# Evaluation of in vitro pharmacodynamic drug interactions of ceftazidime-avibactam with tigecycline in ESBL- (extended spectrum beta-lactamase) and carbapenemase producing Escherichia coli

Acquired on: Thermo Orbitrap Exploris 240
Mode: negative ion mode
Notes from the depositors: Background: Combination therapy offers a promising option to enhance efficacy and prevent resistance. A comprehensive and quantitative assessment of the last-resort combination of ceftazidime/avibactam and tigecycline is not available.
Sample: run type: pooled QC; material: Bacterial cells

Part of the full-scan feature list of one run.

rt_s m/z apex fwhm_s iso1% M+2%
437 137.8920 7.1e4 8 - -
437 211.9296 7.0e4 7 - -
437 176.8262 1.6e6 6 - -
437 229.0830 1.3e6 3 11 -
437 175.8284 3.6e5 6 - -
437 199.0725 3.2e5 4 - -
437 241.0306 2.4e5 6 - -
437 185.0569 1.8e5 3 - -
437 178.8232 1.7e5 6 - -
437 171.0663 1.6e5 4 - -
437 291.0987 9.3e4 3 - -
437 134.0474 7.8e4 138 - -
438 293.1759 1.8e6 6 20 -
438 134.8948 1.5e6 5 - -
438 255.8222 8.5e5 4 - -
438 257.8192 8.3e5 4 - -
438 329.1527 5.6e5 4 20 40
438 265.0377 5.0e5 5 - -
438 215.0329 4.4e5 5 9 31
438 189.8615 3.7e5 3 - -
438 259.8162 2.9e5 3 - -
438 169.8340 2.2e5 6 - -
438 204.0878 2.0e5 4 - -
438 119.9471 1.8e5 8 - -
438 387.0517 1.8e5 3 - -
438 246.9459 1.5e5 3 - -
438 236.1055 1.5e5 5 - -
438 328.1687 1.5e5 6 30 32
438 219.8454 1.3e5 4 - -
438 193.8541 1.1e5 2 - -
438 221.1546 1.1e5 6 - -
438 258.8191 1.0e5 3 - -
438 96.9698 1.0e5 6 - -
438 133.9919 9.4e4 8 - -
438 422.9821 8.5e4 3 - -
438 172.8254 8.0e4 4 - -
438 119.0351 7.2e4 9 - -
438 389.0489 7.2e4 3 - -
439 130.8893 2.0e6 2 - -
439 128.8922 1.9e6 2 - -
439 166.8351 1.7e6 4 - -
439 174.8272 1.5e6 8 - -
439 166.8368 9.4e5 4 - -
439 209.9491 8.5e5 8 13 17
439 161.8424 7.1e5 5 - -
439 159.8453 6.5e5 4 - -
439 300.9681 4.5e5 5 - -
439 194.9059 3.8e5 5 - -
439 173.0043 2.9e5 6 - -
439 158.8469 2.5e5 7 - -
439 169.8316 2.5e5 4 - -
439 264.0412 1.5e5 3 - -
439 319.0079 1.4e5 5 - -
439 186.9248 1.3e5 6 - -
439 299.9717 1.3e5 5 - -
439 158.9392 1.2e5 5 - -
439 240.0146 1.1e5 3 - -
439 234.9978 9.6e4 3 - -
439 191.8566 8.9e4 4 - -
439 221.8425 8.8e4 4 - -
439 243.0276 8.7e4 5 - -
439 206.9746 8.3e4 4 - -
439 171.8318 7.6e4 5 - -
439 211.9733 7.4e4 3 - -
439 269.1396 7.1e4 4 - -
439 159.9056 9.1e5 8 7 13
439 92.9281 7.9e5 7 - -
439 276.9779 7.5e5 6 - -
439 94.9251 5.4e5 8 - -
439 212.9957 5.0e5 4 11 75
439 152.9368 3.4e5 34 18 81
439 278.9750 3.2e5 6 - -
439 207.9789 3.1e5 4 11 64
439 275.9816 2.1e5 5 - -
439 179.9557 1.6e5 8 - -
439 222.9681 1.2e5 6 - -
439 301.9677 8.4e4 3 - -
439 283.0483 7.4e4 3 - -
439 325.0045 7.3e4 3 - -
440 61.0181 2.0e6 4 - -
440 277.9778 1.5e5 5 - -
440 222.9908 1.4e5 6 - -
440 440.9925 1.1e5 4 - -
441 168.8401 1.3e5 10 - -
441 360.9354 8.5e4 5 - -
441 61.0181 1.9e6 9 - -
441 203.1039 7.9e4 4 - -
442 141.0171 7.6e5 8 - -
443 60.0173 2.1e6 3 - -
444 132.8865 1.2e6 13 - -
444 132.8680 4.6e5 4 - -
444 257.1145 2.3e5 9 14 -
444 134.8838 1.8e5 14 - -
446 60.0173 1.9e6 3 - -
446 133.8872 1.3e5 12 - -
446 144.8699 2.0e5 21 - -
447 92.9281 1.2e6 4 - -
447 146.8669 2.0e5 22 - -
447 258.9211 6.8e5 18 - -
447 276.9317 5.3e5 18 - -
447 379.9096 7.1e4 15 - -
447 156.9311 7.1e4 34 - -
448 60.0173 1.6e6 2 - -
448 154.9476 2.1e5 16 - -
448 292.9460 8.4e4 16 - -
448 148.8640 7.7e4 19 - -
449 117.0194 7.8e5 4 - -
449 172.9580 6.9e5 18 - -
449 89.0245 6.1e5 22 - -
449 232.9248 5.0e5 19 - -
449 434.8930 1.1e5 14 - -
449 200.9513 1.1e5 16 - -
449 328.9592 1.0e5 13 - -
449 273.9895 8.6e4 8 - -
449 216.9650 8.4e4 18 - -
449 233.9244 7.9e4 15 - -
449 310.9022 7.6e4 8 - -
449 292.8917 7.1e4 13 - -
449 234.9312 2.1e5 19 - -
449 302.9281 8.5e4 12 - -
450 197.9581 3.9e5 15 - -
450 196.9944 1.7e5 14 - -
450 317.9528 9.4e4 7 - -
450 250.9453 9.4e4 19 - -
450 170.8295 8.1e4 7 - -
450 404.9423 7.9e4 13 - -
451 280.0096 9.6e5 11 - -
451 136.8634 1.1e5 11 - -
451 262.0166 9.1e4 7 - -
451 117.0195 1.5e6 3 - -
451 94.9251 9.7e5 13 - -
451 174.9644 1.4e5 7 - -
451 318.9519 1.3e5 7 - -
451 72.9432 1.1e5 17 - -
451 253.9419 1.0e5 16 - -
451 197.0569 9.9e4 6 - -
451 175.0013 9.1e4 12 - -
451 356.9156 8.7e4 15 - -
452 92.9281 1.4e6 5 - -
452 180.0668 1.1e6 6 8 -
452 282.0067 7.7e5 11 8 -
452 250.9817 6.5e5 14 - -
452 185.0836 6.0e5 7 - -
452 176.8263 5.1e5 10 - -
452 187.0903 4.7e5 7 19 -
452 314.9055 3.6e5 21 - -
452 220.9711 2.8e5 15 - -
452 260.0194 2.4e5 7 - -
452 244.0454 2.1e5 6 - -
452 313.9085 2.1e5 21 - -
452 241.0306 1.8e5 11 - -
452 431.1273 1.7e5 7 22 48
452 319.0079 1.5e5 11 - -
452 203.1039 1.4e5 5 - -
452 268.9015 1.3e5 13 - -
452 251.9453 1.3e5 18 - -
452 217.0299 1.1e5 12 - -
452 323.9484 1.0e5 5 - -
452 173.9576 9.9e4 12 - -
452 217.0485 9.6e4 12 - -
452 187.0839 8.3e4 4 - -
452 211.9315 7.6e4 10 - -
452 216.0434 7.2e4 6 - -
453 198.9545 1.6e6 16 - -
453 133.0522 8.4e5 5 - -
453 222.0635 8.0e5 6 - -
453 316.9548 7.5e5 6 - -
453 252.9417 5.9e5 19 - -
453 224.0606 2.9e5 6 - -
453 311.9122 2.2e5 20 - -
453 315.9565 2.1e5 8 - -
453 96.9222 1.5e5 15 - -
453 321.9508 1.4e5 5 - -
453 300.0410 1.4e5 5 - -
453 281.0101 1.2e5 9 - -
453 308.9377 1.1e5 6 - -
453 368.0383 1.1e5 6 - -
453 319.9541 1.0e5 5 - -
453 246.0425 9.2e4 6 - -
453 166.0545 8.3e4 10 - -
453 308.0712 8.1e4 7 - -
453 212.9286 7.7e4 17 - -
453 130.9574 7.7e4 26 - -
453 229.0831 1.3e6 6 9 -
453 314.9579 1.2e6 7 - -
453 173.8314 3.0e5 12 - -
453 215.0330 2.9e5 12 - -
453 313.9600 2.7e5 8 - -
453 199.0457 2.3e5 11 - -
453 231.0719 1.8e5 7 - -
453 169.0603 1.7e5 7 - -
453 199.9540 1.6e5 14 - -
453 174.9644 1.5e5 7 - -
453 380.9058 1.4e5 16 33 -
453 236.9281 1.0e5 14 - -
453 276.0570 1.0e5 7 - -
453 306.0766 8.8e4 12 - -
453 378.0187 7.6e4 7 - -
454 185.0569 2.3e5 6 - -
454 284.0039 1.7e5 11 - -
